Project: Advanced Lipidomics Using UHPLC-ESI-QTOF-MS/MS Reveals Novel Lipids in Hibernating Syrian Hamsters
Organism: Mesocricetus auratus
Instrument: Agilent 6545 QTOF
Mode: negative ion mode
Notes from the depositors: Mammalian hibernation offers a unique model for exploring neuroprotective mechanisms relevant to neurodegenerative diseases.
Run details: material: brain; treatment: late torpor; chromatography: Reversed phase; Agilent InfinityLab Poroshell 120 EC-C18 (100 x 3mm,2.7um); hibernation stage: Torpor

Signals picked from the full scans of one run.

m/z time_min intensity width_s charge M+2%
353.208 11.27 7.5e2 9 - -
1476.074 11.27 6.5e2 4 1 -
972.552 11.28 4.0e3 9 1 -
862.695 11.28 1.2e3 6 1 -
1500.074 11.28 1.1e3 5 - -
824.526 11.28 7.7e2 8 - -
857.546 11.28 7.4e2 5 - -
872.503 11.28 7.2e2 10 - -
158.975 11.28 4.5e3 8 - -
648.286 11.28 1.9e3 11 - -
835.541 11.28 1.8e3 8 - -
1478.092 11.28 1.3e3 5 1 49
792.325 11.28 9.4e2 7 - -
730.289 11.28 9.3e2 10 - -
848.529 11.28 8.9e2 8 1 -
708.306 11.28 8.2e2 11 - -
693.592 11.28 7.3e2 8 - -
890.726 11.29 4.4e3 7 1 23
870.757 11.29 3.8e3 6 1 20
904.742 11.29 3.2e3 6 1 23
1292.085 11.29 2.1e3 5 1 36
884.773 11.29 1.6e3 6 1 -
703.558 11.29 1.4e3 10 - -
1150.084 11.29 9.7e2 4 1 -
836.534 11.29 8.6e2 10 - -
906.534 11.29 7.6e2 8 - -
876.711 11.30 3.8e3 7 1 22
1078.554 11.30 2.3e3 7 1 32
650.301 11.30 2.2e3 7 1 -
1054.555 11.30 2.0e3 10 1 -
628.319 11.30 1.5e3 6 - -
612.540 11.30 1.3e3 6 - -
732.304 11.30 1.3e3 7 1 -
784.502 11.30 1.2e3 9 - -
710.322 11.30 1.0e3 7 - -
1160.557 11.30 9.6e2 6 1 -
1501.079 11.30 9.3e2 5 1 104
786.503 11.30 7.5e2 4 - -
682.557 11.30 7.1e2 5 - -
584.541 11.31 3.5e3 7 1 -
665.570 11.31 2.7e3 9 1 -
1316.085 11.31 2.2e3 5 1 43
780.556 11.31 1.5e3 6 1 -
568.298 11.31 1.3e3 8 - -
640.551 11.31 1.2e3 9 1 -
607.541 11.31 1.1e3 6 - -
930.539 11.31 1.1e3 8 - -
647.505 11.31 1.0e3 7 - -
592.528 11.32 2.2e3 8 1 -
525.467 11.32 2.0e3 7 1 -
684.523 11.32 1.5e3 7 1 -
692.598 11.32 1.3e3 10 - -
846.790 11.32 1.3e3 6 1 -
858.731 11.32 1.2e3 8 1 -
862.557 11.32 8.2e2 9 - -
645.510 11.32 6.7e2 5 - -
654.566 11.32 3.0e3 6 - -
664.517 11.32 1.4e3 6 1 103
638.571 11.32 9.7e2 8 1 -
638.537 11.32 9.3e2 8 - -
620.528 11.32 8.8e2 3 - -
830.690 11.32 8.8e2 6 - -
814.306 11.32 8.4e2 7 - -
694.494 11.32 7.7e2 7 1 -
908.647 11.32 7.2e2 4 - -
1202.546 11.32 6.8e2 6 - -
736.608 11.32 6.6e2 4 - -
130.943 11.33 3.3e3 7 - -
611.543 11.33 2.5e3 7 - -
646.502 11.33 2.2e3 7 - -
663.569 11.33 1.6e3 7 - -
648.498 11.33 1.4e3 7 - -
609.543 11.33 8.5e2 6 - -
696.576 11.34 1.8e3 8 1 -
656.547 11.34 1.1e3 8 - -
159.976 11.34 7.1e2 6 - -
655.570 11.35 1.2e3 7 - -
668.545 11.35 8.3e2 8 - -
965.998 11.35 7.0e2 32 - -
1145.653 11.36 8.3e2 6 - -
143.991 11.36 7.2e2 10 - -
859.560 11.37 1.2e3 11 - -
675.021 11.37 8.4e2 9 - -
265.007 11.37 7.6e2 9 - -
345.014 11.37 7.1e2 5 - -
765.563 11.37 6.7e2 6 - -
981.648 11.37 3.6e3 5 1 17
651.476 11.37 2.1e3 5 1 38
940.563 11.37 1.2e3 4 - -
441.033 11.37 7.3e2 8 - -
921.629 11.37 6.9e2 6 - -
1063.652 11.38 1.3e3 6 1 -
635.504 11.38 7.3e2 6 - -
1006.594 11.39 8.1e2 4 - -
860.568 11.39 8.1e2 5 - -
102.964 11.39 8.0e2 11 - -
858.554 11.40 2.3e3 10 - -
1149.621 11.40 1.6e3 5 - -
596.529 11.40 1.1e3 9 1 -
943.487 11.40 1.0e3 5 1 -
116.972 11.40 9.0e2 12 - -
798.564 11.40 8.8e2 11 - -
582.392 11.40 8.6e2 6 - -
960.569 11.40 8.5e2 5 - -
237.081 11.40 6.6e2 38 - -
861.484 11.41 1.4e3 6 1 -
898.645 11.41 9.2e2 8 - -
879.569 11.41 9.0e2 6 1 -
1000.590 11.41 6.8e2 4 - -
1042.571 11.41 6.7e2 3 - -
978.641 11.42 1.7e3 7 - -
976.635 11.42 1.4e3 4 1 -
131.034 11.42 1.4e3 29 - -
242.175 11.42 1.0e3 45 - -
757.498 11.42 1.0e3 5 - -
174.952 11.42 9.8e2 12 - -
113.023 11.42 6.8e2 7 - -
1190.605 11.42 6.8e2 7 - -
555.348 11.42 6.6e2 7 - -
667.598 11.42 4.4e3 7 - -
1148.617 11.42 2.3e3 6 - -
843.655 11.42 1.7e3 6 1 -
467.410 11.42 1.5e3 9 - -
393.317 11.42 1.2e3 29 - -
725.552 11.42 9.5e2 6 - -
924.591 11.42 9.2e2 6 - -
670.566 11.42 7.5e2 10 - -
884.567 11.42 7.4e2 8 - -
1230.620 11.42 7.2e2 4 - -
1043.642 11.42 7.0e2 3 - -
421.202 11.42 6.8e2 14 - -
1060.642 11.42 6.6e2 5 - -
938.653 11.43 4.3e3 5 1 25
910.623 11.43 2.7e3 5 1 -
823.582 11.43 1.8e3 13 - -
936.638 11.44 2.3e3 4 1 -
1020.656 11.44 1.4e3 5 1 -
515.446 11.44 1.1e3 5 - -
979.645 11.44 9.6e2 7 - -
158.938 11.44 6.8e2 12 - -
956.612 11.44 6.6e2 4 - -
908.660 11.45 1.7e3 2 1 -
668.601 11.45 1.7e3 8 - -
341.269 11.45 9.6e2 32 - -
445.256 11.45 7.0e2 7 - -
145.049 11.45 6.7e2 3 - -
964.669 11.46 3.3e3 5 1 -
1046.672 11.46 1.6e3 4 1 -
905.653 11.46 9.4e2 9 - -
987.588 11.46 7.1e2 9 - -
482.297 11.47 1.7e3 6 - -
327.182 11.47 7.9e2 4 - -
677.491 11.47 2.5e3 4 1 34
950.606 11.47 1.4e3 9 - -
661.522 11.47 1.3e3 6 - -
656.581 11.47 1.2e3 4 - -
802.572 11.47 9.4e2 7 1 -
914.603 11.47 8.9e2 5 1 -
868.611 11.48 3.5e3 5 1 26
850.556 11.48 1.3e3 4 1 -
526.469 11.48 1.1e3 2 - -
886.577 11.48 1.0e3 6 1 -
969.502 11.48 1.0e3 7 - -
873.621 11.48 1.0e3 3 - -
303.232 11.48 9.3e2 13 - -
353.209 11.48 7.4e2 5 - -
839.636 11.48 7.1e2 3 - -
199.097 11.48 6.8e2 17 - -
525.466 11.49 1.8e3 4 - -
1216.620 11.49 8.6e2 7 - -
1032.608 11.49 8.4e2 7 - -
1176.638 11.49 7.9e2 7 - -
816.609 11.51 3.9e3 3 - -
1040.579 11.51 2.2e3 5 1 27
922.658 11.51 1.4e3 5 1 -
850.599 11.51 1.4e3 8 - -
800.541 11.51 1.3e3 5 1 -
772.585 11.51 1.1e3 5 - -
866.650 11.51 8.6e2 5 - -
867.652 11.51 7.9e2 2 - -
951.611 11.51 7.7e2 7 - -
874.821 11.51 7.2e2 4 - -
764.559 11.52 4.3e3 4 1 20
932.647 11.52 3.3e3 4 1 29
780.634 11.52 3.2e3 4 1 -
1070.639 11.52 1.7e3 4 1 -
887.499 11.52 1.7e3 9 - -
824.579 11.52 1.4e3 10 1 -
879.548 11.52 1.0e3 5 - -
1582.177 11.52 9.3e2 2 1 -
931.600 11.52 1.7e3 10 - -
986.584 11.52 1.2e3 7 - -
171.138 11.52 1.0e3 11 - -
1634.229 11.52 9.9e2 5 1 -
944.602 11.52 9.6e2 8 - -
852.529 11.52 8.9e2 3 - -
1068.588 11.52 7.3e2 5 - -
822.579 11.53 3.3e3 5 - -
1174.632 11.53 2.9e3 8 1 -
783.514 11.53 1.5e3 8 1 -
1122.580 11.53 9.9e2 4 - -
1256.636 11.53 9.9e2 7 1 -
205.159 11.53 7.6e2 12 - -
282.251 11.54 3.1e3 410 - -
865.517 11.54 8.6e2 7 - -
878.638 11.55 4.3e3 4 1 -
788.555 11.55 1.5e3 5 1 -
888.503 11.55 9.2e2 7 - -
449.435 11.55 8.2e2 5 - -
1026.604 11.55 7.9e2 9 - -
900.574 11.56 1.0e3 3 - -
519.278 11.57 2.6e3 25 1 -
838.555 11.57 2.5e3 19 - -
1118.639 11.57 8.0e2 4 - -
154.946 11.57 7.9e2 18 - -
412.277 11.57 7.0e2 7 - -
954.637 11.57 3.3e3 5 1 -
1036.636 11.57 1.4e3 8 1 -
799.593 11.57 1.2e3 3 - -
679.560 11.57 1.1e3 2 - -
288.029 11.57 6.7e2 10 - -
854.631 11.58 2.9e3 4 1 -
1018.639 11.58 2.1e3 4 1 -
279.232 11.58 2.0e3 25 - -
844.594 11.58 1.8e3 4 1 -
946.575 11.58 1.7e3 17 - -
996.657 11.59 2.8e3 4 1 -
904.580 11.59 2.7e3 9 1 44
936.635 11.59 1.6e3 4 1 -
829.533 11.59 1.5e3 4 - -
802.512 11.59 1.3e3 3 - -
666.295 11.59 1.1e3 8 - -
900.690 11.59 9.7e2 3 - -
127.075 11.59 8.3e2 33 - -
355.284 11.59 8.1e2 33 - -
1019.956 11.59 7.5e2 18 - -
366.269 11.59 7.2e2 4 - -
1056.901 11.59 7.1e2 2 - -
932.612 11.60 2.6e3 4 1 -
920.558 11.60 1.3e3 18 - -
1044.653 11.60 9.3e2 3 - -
800.598 11.60 6.9e2 3 - -
453.284 11.60 6.9e2 12 - -
990.562 11.61 4.2e3 4 1 -
737.592 11.61 3.5e3 13 - -
912.638 11.61 3.3e3 4 1 -
940.669 11.61 3.0e3 4 1 25
1072.566 11.61 1.7e3 4 1 -
863.648 11.61 1.6e3 9 1 -
830.571 11.61 1.1e3 2 - -
1154.568 11.61 9.7e2 3 - -
381.245 11.61 9.0e2 18 - -
714.543 11.62 4.6e3 4 1 -
877.606 11.62 3.6e3 3 1 -
678.539 11.62 2.6e3 10 1 -
865.575 11.62 1.9e3 16 - -
1054.643 11.62 1.8e3 3 1 -
829.580 11.62 1.6e3 15 - -
958.627 11.62 1.5e3 4 1 -
796.558 11.62 1.4e3 3 - -
1022.672 11.62 1.2e3 7 - -
843.595 11.62 4.3e3 14 - -
858.562 11.62 4.2e3 4 1 -
983.017 11.62 2.4e3 3 - -
940.566 11.62 1.7e3 4 1 -
297.046 11.62 1.3e3 3 - -
921.647 11.62 1.1e3 3 - -
212.063 11.62 9.7e2 9 - -
755.563 11.62 8.9e2 8 - -
640.577 11.62 8.7e2 2 - -
878.565 11.62 8.5e2 5 - -
698.501 11.62 8.3e2 2 - -
830.536 11.62 8.0e2 3 - -
475.320 11.62 6.9e2 11 - -
602.527 11.63 4.3e3 4 1 37
806.650 11.63 3.8e3 3 1 -
934.576 11.63 3.7e3 4 1 -
165.040 11.63 3.0e3 3 - -
566.550 11.63 2.6e3 4 1 -
916.572 11.63 2.5e3 5 1 -
884.663 11.63 2.4e3 5 1 -
240.060 11.63 1.8e3 2 - -
1016.578 11.63 1.8e3 5 1 -
738.596 11.63 1.6e3 14 - -
948.672 11.63 1.6e3 4 1 -
149.009 11.63 1.4e3 2 - -
241.056 11.63 1.3e3 2 - -
1264.296 11.63 1.1e3 2 1 -
922.655 11.63 1.0e3 3 - -
966.631 11.63 9.4e2 3 - -
1098.581 11.63 9.2e2 3 - -
398.334 11.63 9.1e2 26 - -
850.822 11.63 8.8e2 2 - -
485.259 11.63 8.3e2 13 - -
304.046 11.63 7.9e2 18 - -
418.325 11.63 7.0e2 21 - -
834.562 11.64 4.1e3 8 1 -
864.571 11.64 3.2e3 17 - -
944.610 11.64 2.6e3 4 1 30
1030.639 11.64 1.6e3 4 1 -
948.634 11.64 1.4e3 3 - -
802.574 11.64 1.3e3 4 - -
912.686 11.64 1.1e3 2 - -
101.060 11.64 1.0e3 21 - -
270.251 11.64 1.0e3 26 - -
405.285 11.64 9.7e2 31 - -
998.567 11.64 9.4e2 4 - -
551.484 11.65 4.1e3 4 1 -
1008.657 11.65 2.7e3 4 1 -
974.648 11.65 2.6e3 5 - -
383.315 11.65 2.2e3 40 - -
582.391 11.65 1.7e3 13 - -
853.635 11.65 9.8e2 4 - -
893.575 11.65 8.4e2 2 - -
710.565 11.65 7.8e2 4 - -
1034.672 11.66 4.2e3 3 1 -
896.659 11.66 3.7e3 3 1 -
970.628 11.66 3.5e3 4 1 -
1056.654 11.66 2.5e3 4 1 -
565.519 11.66 1.8e3 52 1 -
689.554 11.66 1.7e3 9 - -
938.707 11.66 1.4e3 3 - -
403.263 11.66 1.3e3 52 - -
1138.657 11.66 1.2e3 2 - -
804.642 11.66 8.6e2 4 - -
437.435 11.66 7.1e2 8 - -
395.313 11.67 4.6e3 18 - -
855.579 11.67 2.0e3 4 1 -
797.560 11.67 1.2e3 7 - -
1094.917 11.67 9.9e2 2 - -
947.578 11.67 9.2e2 16 - -
520.352 11.67 9.0e2 25 - -
1180.645 11.67 7.6e2 2 - -
337.204 11.67 7.0e2 4 - -
794.570 11.67 4.5e3 4 - -
397.331 11.67 3.2e3 26 - -
764.559 11.67 2.6e3 3 1 -
1072.653 11.67 1.7e3 3 1 -
876.571 11.67 1.6e3 4 1 -
852.632 11.67 1.5e3 4 - -
663.521 11.67 1.3e3 10 - -
705.575 11.67 1.3e3 9 - -
381.242 11.67 8.4e2 3 - -
670.597 11.68 2.7e3 5 1 -
709.560 11.68 1.6e3 11 - -
487.254 11.68 1.5e3 30 - -
880.648 11.68 1.3e3 12 - -
879.651 11.68 1.2e3 3 - -
102.974 11.68 1.2e3 28 - -
383.351 11.68 1.0e3 27 - -
1094.636 11.68 1.0e3 2 - -
708.614 11.68 9.8e2 3 - -
1028.579 11.68 8.8e2 16 - -
878.650 11.68 8.7e2 2 - -
443.259 11.69 3.5e3 16 - -
702.602 11.69 2.2e3 5 - -
901.662 11.69 1.6e3 5 1 -
673.572 11.69 1.6e3 5 - -
441.033 11.69 1.2e3 10 - -
902.592 11.69 9.2e2 4 - -
101.001 11.69 7.6e2 5 - -
898.658 11.70 3.3e3 4 - -
887.656 11.70 2.3e3 4 1 -
691.552 11.70 2.3e3 11 - -
419.238 11.70 1.4e3 14 - -
639.520 11.70 1.1e3 5 - -
213.185 11.70 9.7e2 40 - -
679.546 11.70 8.1e2 2 - -
120.039 11.70 7.3e2 9 - -
578.551 11.71 2.8e3 3 1 -
884.682 11.71 2.3e3 4 1 -
675.022 11.71 1.7e3 10 - -
827.623 11.71 1.6e3 5 - -
916.618 11.71 1.6e3 3 1 -
180.974 11.71 1.6e3 18 - -
445.255 11.71 1.4e3 15 - -
919.627 11.71 1.2e3 3 - -
945.688 11.71 1.1e3 3 - -
966.684 11.71 9.9e2 2 - -
696.611 11.71 8.7e2 4 - -
455.278 11.72 4.5e3 15 - -
441.261 11.72 4.0e3 18 1 -
860.637 11.72 3.3e3 4 - -
863.681 11.72 2.6e3 4 1 -
411.347 11.72 2.5e3 39 1 -
143.991 11.72 1.8e3 5 - -
119.923 11.72 1.5e3 14 - -
394.317 11.72 1.4e3 45 - -
664.569 11.72 1.4e3 2 - -
830.589 11.72 1.1e3 7 - -
738.534 11.72 1.0e3 3 - -
655.562 11.72 1.0e3 5 - -
628.542 11.72 9.6e2 4 - -
862.821 11.72 8.4e2 2 - -
521.274 11.72 4.6e3 18 1 -
511.016 11.72 4.1e3 11 - -
689.538 11.72 3.9e3 3 1 -
347.010 11.72 3.7e3 15 - -
582.370 11.72 3.6e3 11 1 -
703.572 11.72 3.6e3 12 1 -
